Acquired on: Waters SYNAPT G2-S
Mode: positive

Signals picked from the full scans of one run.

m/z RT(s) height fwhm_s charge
355.2204 13 7.5e3 7 -
685.5178 13 3.5e3 7 -
690.3195 15 1.6e4 6 -
688.3212 15 1.4e4 4 -
620.3712 15 4.1e3 7 -
515.4130 16 4.0e4 6 -
537.3951 16 3.8e4 6 1
516.4229 16 2.5e4 16 -
607.5659 16 2.1e4 7 1
634.2575 16 1.9e4 5 1
579.5349 16 1.8e4 6 1
632.2587 16 1.6e4 4 -
590.2667 16 1.4e4 6 1
647.4594 16 1.1e4 4 -
588.2690 16 1.1e4 5 -
532.4393 16 8.4e3 4 -
550.6292 19 1.1e4 8 -
324.1650 20 1.5e4 15 -
283.1357 20 9.0e3 5 -
337.1835 22 7.3e4 10 1
339.1984 22 6.8e4 9 1
357.2089 22 1.6e4 12 -
297.1515 22 1.0e4 6 -
307.1362 22 9.5e3 16 -
774.3228 22 9.1e3 7 -
347.1872 22 9.1e3 16 -
102.9487 22 8.8e3 17 -
543.1941 22 8.1e3 9 -
236.8348 22 7.6e3 8 -
410.1155 23 6.3e5 42 1
566.1029 23 5.7e5 13 1
933.3462 23 4.1e5 37 1
466.0502 23 3.6e5 14 1
459.2410 23 3.0e5 13 1
466.1780 23 2.9e5 44 1
510.0402 23 2.8e5 13 1
246.8635 23 2.2e5 8 1
340.0737 23 2.1e5 47 1
431.2096 23 2.0e5 13 1
341.3059 23 1.8e5 31 1
931.3475 23 1.7e5 38 1
393.1367 23 8.3e4 9 1
1033.2707 23 6.7e4 12 1
352.1942 23 6.6e4 11 1
666.0270 23 6.4e4 8 1
380.2251 23 6.3e4 11 1
524.0948 23 6.3e4 13 1
519.2410 23 5.5e4 9 1
398.0791 23 5.5e4 41 1
116.9728 23 5.3e4 14 -
778.3371 23 5.0e4 10 1
559.1654 23 4.7e4 8 1
877.2830 23 4.7e4 36 1
413.2356 23 4.5e4 13 1
908.4662 23 4.4e4 54 1
522.0973 23 4.4e4 13 1
776.3337 23 4.2e4 9 1
880.4055 23 4.2e4 13 1
804.3632 23 4.1e4 10 1
264.8737 23 4.1e4 9 -
987.2652 23 4.0e4 8 1
175.1521 23 3.9e4 48 -
906.4672 23 3.7e4 54 1
370.0657 23 3.5e4 40 1
878.4062 23 3.5e4 12 1
531.1344 23 3.4e4 8 1
1179.2014 23 3.3e4 7 1
564.1072 23 3.3e4 13 1
424.1862 23 3.2e4 47 -
931.2023 23 3.2e4 9 1
385.2042 23 3.1e4 14 1
1031.2717 23 3.1e4 13 1
676.2825 23 3.1e4 10 1
669.4725 23 3.0e4 11 1
452.0749 23 3.0e4 48 1
524.0562 23 2.9e4 14 1
704.3142 23 2.7e4 10 1
463.2381 23 2.7e4 13 -
288.2905 23 2.7e4 10 -
244.8681 23 2.7e4 8 -
263.9025 23 2.6e4 14 -
852.3718 23 2.5e4 10 1
875.2846 23 2.4e4 37 1
437.1946 23 2.3e4 15 -
831.2948 23 2.3e4 32 1
511.2358 23 2.3e4 55 1
850.3737 23 2.3e4 13 1
637.3058 23 2.2e4 31 1
611.9637 23 2.1e4 8 -
218.8683 23 2.1e4 10 -
464.0547 23 2.1e4 14 -
457.2457 23 2.1e4 13 -
686.0351 23 2.1e4 8 -
743.5113 23 2.0e4 13 1
985.2665 23 2.0e4 9 1
425.9859 23 1.9e4 10 -
609.9643 23 1.8e4 8 -
413.2005 23 1.8e4 13 -
508.0445 23 1.8e4 15 -
697.5061 23 1.7e4 11 -
1177.2036 23 1.7e4 5 1
684.0371 23 1.7e4 9 -
408.7887 23 1.6e4 11 -
641.4434 23 1.6e4 14 -
318.7932 23 1.6e4 8 -
494.0278 23 1.6e4 10 -
232.8845 23 1.6e4 14 -
358.0861 23 1.6e4 34 -
802.3508 23 1.6e4 9 -
750.3101 23 1.6e4 9 -
771.5422 23 1.5e4 9 -
492.0298 23 1.5e4 14 -
423.9892 23 1.5e4 8 -
250.8597 23 1.4e4 9 -
363.7911 23 1.4e4 9 -
528.0958 23 1.4e4 10 -
100.9576 23 1.4e4 10 -
457.0971 23 1.4e4 9 -
271.9934 23 1.3e4 38 -
491.2098 23 1.3e4 15 -
709.0519 23 1.3e4 8 -
485.1283 23 1.3e4 7 -
707.0537 23 1.3e4 5 -
398.2356 23 1.2e4 14 -
383.9387 23 1.2e4 9 -
202.8732 23 1.2e4 9 -
498.1248 23 1.2e4 7 -
287.8899 23 1.1e4 6 -
282.8840 23 1.1e4 8 -
441.2302 23 1.1e4 13 -
515.1374 23 1.1e4 8 -
572.0982 23 1.1e4 15 -
438.2670 23 1.0e4 6 -
503.2681 23 1.0e4 39 -
698.0570 23 1.0e4 24 -
371.2264 23 1.0e4 15 -
474.0360 23 1.0e4 24 -
685.0209 23 1.0e4 16 -
147.0814 23 1.0e4 12 -
1023.2421 23 1.0e4 30 -
526.1555 23 9.8e3 6 -
172.8629 23 9.8e3 5 -
764.3191 23 9.8e3 15 -
722.2724 23 9.8e3 33 -
754.0513 23 9.7e3 10 -
356.1916 23 9.6e3 20 -
456.0151 23 9.5e3 33 -
364.8354 23 9.2e3 5 -
455.0772 23 9.2e3 8 -
755.0552 23 8.9e3 4 -
445.2249 23 8.6e3 6 -
132.9833 23 8.1e3 8 -
659.2881 23 8.0e3 38 -
265.9032 23 8.0e3 7 -
255.9797 23 7.8e3 37 -
366.1256 24 3.2e6 44 1
322.0632 24 4.0e5 42 1
354.0893 24 3.3e5 42 1
370.1242 24 1.6e5 47 1
113.9646 24 1.4e5 13 -
127.9803 24 1.3e5 13 -
97.9696 24 9.6e4 13 -
141.9595 24 8.1e4 14 -
368.2034 24 4.8e4 32 -
833.2930 24 4.4e4 35 1
157.1418 24 4.0e4 39 -
415.2125 24 4.0e4 14 1
414.1144 24 3.7e4 45 -
422.1881 24 3.3e4 42 -
312.0424 24 3.0e4 40 -
314.0403 24 3.0e4 40 -
98.9622 24 2.8e4 13 -
282.0141 24 2.6e4 41 -
280.0161 24 2.5e4 41 -
458.2349 24 2.4e4 24 -
326.0601 24 2.4e4 41 -
300.0245 24 2.3e4 42 -
244.2645 24 2.3e4 10 -
118.9683 24 2.2e4 14 -
298.0267 24 2.2e4 44 -
130.9883 24 1.8e4 14 -
777.2302 24 1.8e4 33 -
435.2063 24 1.7e4 13 -
429.2151 24 1.6e4 13 -
368.0727 24 1.6e4 52 -
368.1536 24 1.5e4 38 -
393.2194 24 1.4e4 14 -
929.2039 24 1.4e4 10 -
269.9954 24 1.3e4 40 -
201.8657 24 1.3e4 14 -
421.2523 24 1.3e4 10 -
316.3220 24 1.3e4 10 -
779.2294 24 1.2e4 25 -
149.0605 24 1.1e4 11 -
472.0372 24 1.0e4 10 -
139.9888 24 1.0e4 9 -
752.3184 24 9.8e3 7 -
454.2616 24 9.6e3 6 -
775.2313 24 9.5e3 28 -
281.9128 24 9.5e3 10 -
381.9412 24 9.3e3 13 -
133.1049 24 9.1e3 43 -
163.1150 24 8.7e3 39 -
444.2716 24 8.5e3 35 -
458.0131 24 8.4e3 13 -
386.0615 24 8.2e3 41 -
130.9663 24 8.0e3 9 -
237.1491 24 8.0e3 10 -
384.0635 24 7.9e3 44 -
125.9852 24 7.8e3 6 -
114.9574 24 7.5e3 8 -
364.1099 24 7.4e3 48 -
313.2746 25 1.3e5 17 1
315.1936 25 5.9e4 14 1
820.4348 25 2.5e4 20 -
299.2954 25 2.2e4 35 -
502.0095 25 2.1e4 50 -
368.0977 25 1.9e4 42 -
107.0502 25 1.7e4 15 -
612.1274 25 1.7e4 48 -
344.0711 25 1.2e4 41 -
530.0977 25 1.2e4 14 -
558.0719 25 1.1e4 48 -
510.0776 25 1.0e4 43 -
119.0867 25 8.6e3 16 -
556.0736 25 8.5e3 45 -
291.1962 25 7.9e3 10 -
415.2373 26 2.6e4 20 -
430.2026 26 1.7e4 15 -
610.1292 26 1.6e4 45 -
500.0116 26 1.6e4 52 -
310.2386 26 9.6e3 11 -
239.2376 26 8.7e3 19 -
353.2670 27 1.1e5 20 1
818.4360 27 2.2e4 19 -
453.1673 27 1.1e4 18 -
512.0759 27 1.1e4 42 -
504.0078 27 8.5e3 50 -
331.2851 28 1.3e4 20 -
369.2373 28 1.3e4 25 -
423.1915 28 1.1e4 42 -
503.0117 28 6.9e3 48 -
315.0427 28 6.2e3 25 -
821.4374 29 1.3e4 21 -
381.2983 31 1.7e5 36 1
819.4391 31 1.2e4 21 -
444.2112 31 6.6e3 29 -
220.9970 31 6.1e3 34 -
848.4665 32 4.6e4 32 1
846.4675 32 4.0e4 32 1
359.3164 32 3.5e4 37 -
267.2691 32 1.3e4 35 -
425.1889 32 9.9e3 50 -
257.9779 32 7.5e3 37 -
300.2968 32 6.6e3 17 -
443.2685 33 2.8e4 37 -
365.1125 33 8.7e3 8 -
252.0218 33 5.8e3 21 -
1064.2876 33 5.8e3 15 -
881.2834 34 5.6e3 18 -
350.0588 34 5.5e3 13 -
492.1597 35 7.3e4 54 1
358.1024 35 1.2e4 45 -
488.1296 35 1.2e4 33 -
878.4379 35 7.8e3 34 -
253.9827 35 6.1e3 24 -
398.2741 35 5.7e3 13 -
955.3280 36 2.4e5 40 1
969.3032 36 6.7e3 29 -
554.1285 36 6.6e3 41 -
74.0971 36 6.4e3 64 -
1019.2968 36 5.4e3 12 -
352.0564 36 5.4e3 22 -
536.1516 36 4.8e3 7 -
488.1599 37 1.0e6 52 1
504.1339 37 2.2e5 62 -
369.2322 37 7.1e3 17 -
281.0184 37 5.6e3 21 -
251.9850 37 5.5e3 16 -
283.0165 37 5.5e3 27 -
762.3208 37 5.4e3 21 -
471.1794 37 5.1e3 24 -
953.3291 38 1.1e5 40 1
491.1607 40 3.0e5 52 -
506.1320 40 2.5e5 61 -
432.0975 40 1.6e5 57 1
490.1274 40 1.3e4 13 -
1017.2982 40 7.6e3 30 -
109.0325 40 6.3e3 21 -
686.0347 40 6.1e3 17 -
443.3061 40 5.3e3 10 -
939.3514 40 5.2e3 12 -
550.1305 41 4.9e4 52 1
450.0777 41 2.3e4 49 1
971.3018 41 1.2e4 42 1
496.0658 41 1.0e4 51 1
494.0679 41 9.9e3 51 -
1024.2429 41 5.7e3 19 -
505.1366 42 6.9e4 61 -
910.4699 42 6.4e3 55 -
368.2519 42 4.7e3 10 -
667.4878 43 5.9e3 15 -
176.1545 43 5.7e3 33 -
568.4794 43 5.3e3 15 -
421.3253 43 4.9e3 20 -
553.1309 44 1.7e4 54 -
880.4369 44 8.1e3 42 -
696.0606 44 5.5e3 13 -
541.2648 44 4.6e3 7 -
508.1316 45 3.4e4 64 1
393.2200 45 6.7e3 28 -
534.1524 45 5.4e3 9 -
594.1576 45 5.3e3 8 -
468.0882 45 5.0e3 23 -
507.1344 47 7.2e4 61 -
846.6518 47 4.4e3 17 -
458.0140 48 4.2e3 8 -
465.0532 50 6.4e3 9 -
536.1521 52 4.7e3 18 -
960.3299 53 7.2e3 18 -
327.2276 54 6.8e3 13 -
342.1862 54 6.1e3 11 -
1078.8192 54 4.8e3 54 -
327.2237 55 7.7e3 24 -
324.3637 55 4.2e3 9 -
127.9651 55 4.0e3 4 -
516.3621 55 3.9e3 11 -
555.2452 56 6.6e3 75 -
367.2602 56 4.6e3 45 -
593.4268 61 5.3e3 28 -
491.2099 62 5.2e3 26 -
127.0356 62 4.4e3 13 -
324.3630 65 3.8e3 5 -
511.3391 66 5.3e3 11 -
443.2230 66 4.9e3 9 -
425.3739 66 4.1e3 5 -
1136.8601 66 3.6e3 20 -
125.9853 71 3.9e3 18 -
111.9691 73 3.5e3 20 -
425.2661 74 5.5e3 20 -
473.3459 75 3.9e3 12 -
185.1164 78 3.7e3 12 -
512.2390 79 3.9e3 13 -
489.3982 79 3.6e3 23 -
193.0023 80 3.7e3 8 -
369.1865 81 5.9e3 31 -
369.2312 81 5.2e3 28 -
543.3659 81 4.3e3 30 -
151.1158 81 4.3e3 39 -
511.3403 81 4.2e3 8 -
365.2008 82 6.5e3 17 -
385.2283 82 4.1e3 12 -
364.1946 82 3.3e3 6 -
365.2056 83 7.3e3 23 -
539.3524 83 4.7e3 9 -
342.1864 83 4.5e3 18 -
228.2330 83 3.5e3 24 -
521.2434 84 4.5e3 26 -
535.3380 84 4.4e3 10 -
385.2043 84 3.6e3 14 -
360.2076 85 4.9e3 38 -
414.2151 85 3.6e3 10 -
410.3254 85 3.4e3 9 -
173.0801 85 3.1e3 18 -
400.2544 87 3.9e3 24 -
399.3578 88 4.2e3 27 -
140.9855 88 4.1e3 27 -
173.1545 89 3.6e3 4 -
443.2224 90 5.4e3 26 -
327.2190 90 5.0e3 26 -
411.2451 90 4.2e3 13 -
114.9665 90 3.8e3 8 -
655.9961 91 4.1e3 26 -
390.2126 91 4.1e3 8 -
419.3736 91 3.7e3 9 -
353.1759 92 3.9e3 14 -
339.1595 92 3.4e3 13 -
656.5306 92 3.3e3 8 -
597.2310 93 3.7e3 12 -
318.7930 94 3.8e3 6 -
429.2285 97 5.3e3 8 -
139.9886 97 3.8e3 29 -
309.1744 97 3.8e3 19 -
517.3696 98 3.4e3 10 -
391.2289 99 4.2e3 10 -
390.2141 99 3.8e3 8 -
361.3659 99 3.8e3 13 -
460.2444 99 3.4e3 21 -
337.2059 99 3.2e3 20 -
369.1884 100 3.9e3 8 -
491.2091 100 3.8e3 19 -
303.2302 100 3.6e3 23 -
132.9690 100 3.2e3 11 -
351.1820 100 3.1e3 10 -
374.1904 102 4.2e3 22 -
482.4047 102 3.4e3 6 -
465.3734 103 4.1e3 9 -
443.2698 106 4.2e3 13 -
370.0647 106 3.8e3 17 -
409.3829 106 3.6e3 9 -
554.3182 107 3.7e3 10 -
284.1540 107 3.4e3 11 -
539.3514 108 4.9e3 10 -
343.2219 108 3.3e3 6 -
434.3353 108 3.3e3 9 -
328.1639 109 4.1e3 7 -
428.2847 109 3.1e3 8 -
132.9832 109 3.1e3 7 -
214.9168 111 3.1e3 9 -
